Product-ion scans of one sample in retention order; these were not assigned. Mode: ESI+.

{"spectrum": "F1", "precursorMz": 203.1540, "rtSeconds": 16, "MZ": [201.0681,196.8637,196.7911,195.7987,186.9511,186.1261,184.9985,160.9652,158.0602,157.8701,156.0304,144.9884,110.0672], "intensity": [95,25,100,11,67,25,64,44,80,36,85,82,73]}

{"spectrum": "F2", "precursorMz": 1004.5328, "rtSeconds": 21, "MZ": [945.5124,945.0015,943.9811,911.9239,911.7814,888.8315,887.5150,880.8173,860.4153,843.6993,774.3002,756.2566,734.9476,700.2919,638.9067,174.0661,174.0110,115.8914], "intensity": [32,22,100,23,25,41,22,25,24,33,33,20,25,28,20,25,23,20]}

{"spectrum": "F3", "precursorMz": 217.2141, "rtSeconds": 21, "MZ": [183.1413,174.9884,168.8579,151.9981,129.9877,75.0615], "intensity": [75,70,100,81,34,45]}

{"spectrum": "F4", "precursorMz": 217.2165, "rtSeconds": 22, "MZ": [215.1313,180.9453,174.9968,174.8994,159.1278,159.0349,142.9666,113.0642,87.9772], "intensity": [70,44,68,68,17,100,67,65,51]}

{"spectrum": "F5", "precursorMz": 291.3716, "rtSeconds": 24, "MZ": [289.2097,289.1284,273.2148,253.0864,248.9535,242.0169,160.1313,160.0604,158.1160,157.0338,142.1232,128.0036,117.1134], "intensity": [7,13,11,10,16,16,100,13,13,11,11,10,19]}

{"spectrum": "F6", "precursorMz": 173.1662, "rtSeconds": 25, "MZ": [169.9483,155.0553,130.0082,129.0051,126.9903,125.0915,122.1052,112.9542,110.1007,103.0235], "intensity": [90,88,53,88,59,77,77,88,86,100]}

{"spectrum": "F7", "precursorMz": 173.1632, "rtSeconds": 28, "MZ": [156.1001,134.9641,133.9674,130.1194,130.0422,130.0047,128.9847,125.9833,115.0340], "intensity": [77,88,93,100,84,81,98,88,86]}

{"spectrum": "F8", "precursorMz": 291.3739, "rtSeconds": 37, "MZ": [289.2908,289.1385,273.2016,235.0758,222.0177,214.9883,209.9533,192.9802,160.1303,151.1456,145.0367,143.8721,142.1208,140.1070,138.1122,128.9870,102.0946], "intensity": [15,23,9,16,17,16,15,20,100,24,4,13,32,13,12,12,19]}

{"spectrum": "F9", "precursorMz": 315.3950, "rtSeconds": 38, "MZ": [313.2055,313.1633,254.8874,245.8891,240.9345,226.9994,222.0383,183.0658], "intensity": [73,75,70,98,68,91,70,100]}

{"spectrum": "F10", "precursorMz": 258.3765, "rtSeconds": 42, "MZ": [256.0892,243.1233,233.0290,224.0920,221.0316,219.0186,209.0892,200.0651,198.9521,174.9968,168.9743,135.9669,110.0360,99.0833], "intensity": [46,59,55,43,64,82,52,46,66,68,73,77,100,91]}

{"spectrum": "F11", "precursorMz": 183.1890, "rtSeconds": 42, "MZ": [181.0791,164.0014,159.9706,146.9963,145.9272,142.9618,141.9582,139.0703,128.9350,126.9656,97.9753], "intensity": [29,25,41,24,41,31,100,25,28,24,28]}

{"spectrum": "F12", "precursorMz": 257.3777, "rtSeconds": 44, "MZ": [255.2346,223.0437,221.0286,217.0501,216.9065,215.9932,213.9946,209.0490,203.0312,191.1823,188.0669,187.9686,158.9572,149.0614,134.9411,125.0382,112.0341,97.1028], "intensity": [100,91,86,91,77,77,89,86,77,80,62,66,73,66,77,70,89,73]}

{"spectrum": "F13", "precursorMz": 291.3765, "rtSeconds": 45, "MZ": [289.1421,273.2176,273.1721,235.0686,219.8410,173.0832,161.0538,160.1360,159.8465,142.1185,140.1000], "intensity": [29,80,26,34,31,37,28,100,18,33,26]}

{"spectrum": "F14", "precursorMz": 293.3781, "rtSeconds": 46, "MZ": [291.2237,285.2708,273.2115,263.0399,251.3106,233.1263,229.0429,223.0745,185.9635,161.1346,160.1340,142.1161,140.1061,121.8657], "intensity": [67,75,100,60,9,64,67,35,56,76,73,64,95,80]}

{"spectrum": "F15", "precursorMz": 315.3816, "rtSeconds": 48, "MZ": [313.2058,313.0791,299.9706,227.0057,226.1371,224.9388,221.9970,187.8977,167.9336,156.0380,139.9987,130.9970], "intensity": [52,82,100,70,86,90,62,62,80,100,82,78]}

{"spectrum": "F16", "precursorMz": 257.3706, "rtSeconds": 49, "MZ": [239.0175,238.9837,237.2121,219.2046,203.2042,191.1795,185.9200,181.9209,158.9622,122.9709,113.1298], "intensity": [90,60,33,81,83,73,92,58,67,69,100]}

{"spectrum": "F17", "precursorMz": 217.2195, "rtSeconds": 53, "MZ": [215.0961,204.9180,194.9366,193.9931,186.9224,184.0121,183.9851,176.9632,174.9903,171.1279,167.1068,165.1756,141.0152,134.1194,131.1199,130.0104,128.9847], "intensity": [68,100,56,70,82,60,9,30,53,70,79,56,23,98,32,61,74]}

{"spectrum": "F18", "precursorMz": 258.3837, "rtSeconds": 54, "MZ": [256.2649,256.1343,223.0506,221.0817,216.8389,198.9716,163.1411,128.9485,116.0220,92.0851], "intensity": [71,100,84,93,65,71,78,58,80,11]}

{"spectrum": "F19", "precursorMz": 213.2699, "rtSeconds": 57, "MZ": [211.1370,195.9129,195.1381,183.1521,172.9601,171.0993,170.9744,168.0805,162.9481,140.9467,136.0945,125.0603,114.0523], "intensity": [63,24,92,69,96,92,69,88,94,37,100,92,55]}

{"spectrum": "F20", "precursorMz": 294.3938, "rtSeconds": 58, "MZ": [279.1570,277.2288,257.2534,255.2054,253.1940,251.0424,235.0381,233.0442,230.1946,175.9879,161.1295,160.1339,140.0505,139.0820,135.9460,134.9225,97.9911,83.9685], "intensity": [30,28,27,35,31,23,10,26,26,38,37,100,25,36,21,21,30,37]}

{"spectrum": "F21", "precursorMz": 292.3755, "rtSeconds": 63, "MZ": [273.6952,273.2115,271.8450,263.0140,183.8961,182.9502,161.1346,160.1290,142.1209,140.1047,127.8821,123.8683,122.0481,106.8493], "intensity": [23,100,20,50,55,46,52,99,45,16,51,37,41,45]}

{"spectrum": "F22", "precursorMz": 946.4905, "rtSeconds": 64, "MZ": [943.9960,935.4929,932.8352,856.5154,847.1769,793.2909,758.3267,616.4744,615.7878,546.8812,534.9233,455.9463,436.9189,303.0941], "intensity": [100,8,17,10,18,24,22,16,21,10,17,23,23,14]}

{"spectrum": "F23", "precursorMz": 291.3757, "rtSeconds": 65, "MZ": [289.1690,273.2152,273.0076,242.0076,235.1723,229.9562,228.9043,208.8414,186.0204,164.8762,162.0705,161.1623,160.1323,158.1153,142.1208,134.1171,110.0088,102.0845], "intensity": [23,25,23,23,32,24,29,18,25,23,27,8,100,7,34,29,26,19]}

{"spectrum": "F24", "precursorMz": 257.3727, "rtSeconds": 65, "MZ": [237.9266,230.0708,223.0447,194.9117,177.0083,176.9553,169.9690,166.9731,161.0058,113.0938], "intensity": [92,20,30,74,88,82,82,60,100,58]}

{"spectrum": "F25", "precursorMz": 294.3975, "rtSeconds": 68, "MZ": [279.2368,255.9942,252.1249,250.9478,247.1139,229.0939,214.8540,195.8795,161.1350,160.1323,142.8738,114.8889,114.0863], "intensity": [28,22,31,21,28,18,26,25,34,100,4,11,29]}

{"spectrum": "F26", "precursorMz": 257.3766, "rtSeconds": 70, "MZ": [237.9266,237.2166,229.1573,224.0384,219.2101,211.8866,205.1860,197.9150,197.0259,193.0024,176.9606,168.0703,167.9749,159.9748,149.0128,128.9870,115.0725,103.0761], "intensity": [40,51,39,52,100,53,48,45,60,52,52,45,49,53,55,46,53,55]}

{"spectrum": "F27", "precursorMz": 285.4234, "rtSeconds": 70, "MZ": [283.1474,267.1445,248.2382,246.8638,243.2319,224.0712,195.1312,189.9928,185.0961,173.0936,163.1362,161.9768,131.1063,97.0989], "intensity": [55,75,96,100,89,67,75,60,58,60,60,24,84,75]}

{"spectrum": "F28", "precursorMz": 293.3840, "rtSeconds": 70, "MZ": [291.2130,277.0069,274.2155,273.2279,252.9757,230.9530,225.0253,208.9282,202.0372,183.1360,161.1326,160.1331,158.1129,157.0289,118.9162,97.9911,97.1067,96.0781], "intensity": [12,11,15,12,14,15,12,14,16,18,17,100,21,19,15,23,13,15]}

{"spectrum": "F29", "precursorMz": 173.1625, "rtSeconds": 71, "MZ": [156.9566,155.0206,154.9959,150.0128,139.1078,131.0015,130.0127,128.9825,125.9900,118.9205,113.0219], "intensity": [68,33,79,25,82,54,79,88,100,81,53]}

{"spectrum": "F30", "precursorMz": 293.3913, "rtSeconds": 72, "MZ": [291.1588,285.8728,268.7895,260.0280,254.9862,244.0208,207.0686,206.0277,201.0683,184.0122,183.0607,177.0030,169.0520,161.1365,160.1318,144.9913,110.9731,98.0581], "intensity": [17,19,17,20,15,18,17,16,13,18,16,19,20,37,100,18,18,19]}

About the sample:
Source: Homo sapiens
MS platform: maXis
Method: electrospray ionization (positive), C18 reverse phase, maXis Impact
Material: skin swab
Clinical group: healthy
Extract: ethanol-water (1:1)
Project: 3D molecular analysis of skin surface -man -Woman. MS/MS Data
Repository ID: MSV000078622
